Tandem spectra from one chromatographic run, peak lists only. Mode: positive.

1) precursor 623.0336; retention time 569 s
> 25 %: [477.986,540.004,558.015,623.031]
5–25 %: [289.928,291.925,331.942,333.938,351.952,393.964,413.969,415.966,455.983,475.989,478.985,541.005,621.452]
≤ 5 %: [269.924,287.932,288.921,329.948,373.953,457.981]

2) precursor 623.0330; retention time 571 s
> 25 %: [477.985,540.004,558.018,623.032]
5–25 %: [309.939,331.945,351.955,393.961,413.971,415.963,455.980,457.981,475.993,541.006,621.447]
≤ 5 %: [289.930,291.924,373.957,395.955]

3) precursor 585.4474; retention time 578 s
> 25 %: [585.449]
≤ 5 %: [90.946,190.883,216.905,239.036,243.921,281.280,282.264,284.819,299.297,333.159,581.470,582.474,583.438,583.489]

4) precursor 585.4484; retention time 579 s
> 25 %: [585.448]
5–25 %: [583.486]
≤ 5 %: [80.912,90.943,184.867,216.905,281.281,282.266,283.270,293.186,299.294,333.161,520.265,558.981,582.465]

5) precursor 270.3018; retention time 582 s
> 25 %: [186.200,270.301]
5–25 %: [156.149,226.235]
≤ 5 %: [129.042,187.206,256.242]

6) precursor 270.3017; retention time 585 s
> 25 %: [186.201,270.301]
5–25 %: [226.235,254.234]

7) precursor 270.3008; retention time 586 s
> 25 %: [186.200,270.300]
5–25 %: [102.099,187.205,226.233,256.252]
≤ 5 %: [132.057,132.959,134.981,227.239,230.128,254.231]

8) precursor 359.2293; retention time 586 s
> 25 %: [359.230]
5–25 %: [177.065,357.187]
≤ 5 %: [169.066,192.068,357.149]

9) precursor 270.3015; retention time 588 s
> 25 %: [270.301]
5–25 %: [102.096,186.200,226.235]
≤ 5 %: [184.184,228.242,230.124,268.247]

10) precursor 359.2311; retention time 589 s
> 25 %: [359.229]
5–25 %: [135.053,158.939,184.866]
≤ 5 %: [177.075,357.159]

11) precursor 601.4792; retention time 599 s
> 25 %: [601.481]
5–25 %: [158.940,226.932]
≤ 5 %: [90.945,200.932,233.098,349.187,599.420,599.528]

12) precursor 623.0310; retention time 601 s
> 25 %: [477.987,540.005,623.033]
5–25 %: [142.915,216.903,226.935,289.929,290.917,331.943,351.954,353.951,354.941,393.965,413.969,415.964,417.983,455.985,457.972,475.994,541.005,558.018,620.411,621.446]
≤ 5 %: [90.945,208.951,246.905,311.942,352.939,371.959]

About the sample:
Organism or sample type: Rivulariaceae (cyanobacteria)
MS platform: maXis
Preparation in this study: Cyanobacteria extracts and SPE fractions; UltiMate 3000 UPLC, Kinetex 1.7 um C18 column (50x2.1 mm), maXis Impact HD Q-TOF, ESI.
Study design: Extracts and solid-phase extraction (SPE) fractions of cyanobacteria (Rivulariaceae) were analysed by LC-MS/MS for molecular networking. The runs include crude extracts, SPE fractions, methanol blanks and QC samples; no treatment comparison is designed.
This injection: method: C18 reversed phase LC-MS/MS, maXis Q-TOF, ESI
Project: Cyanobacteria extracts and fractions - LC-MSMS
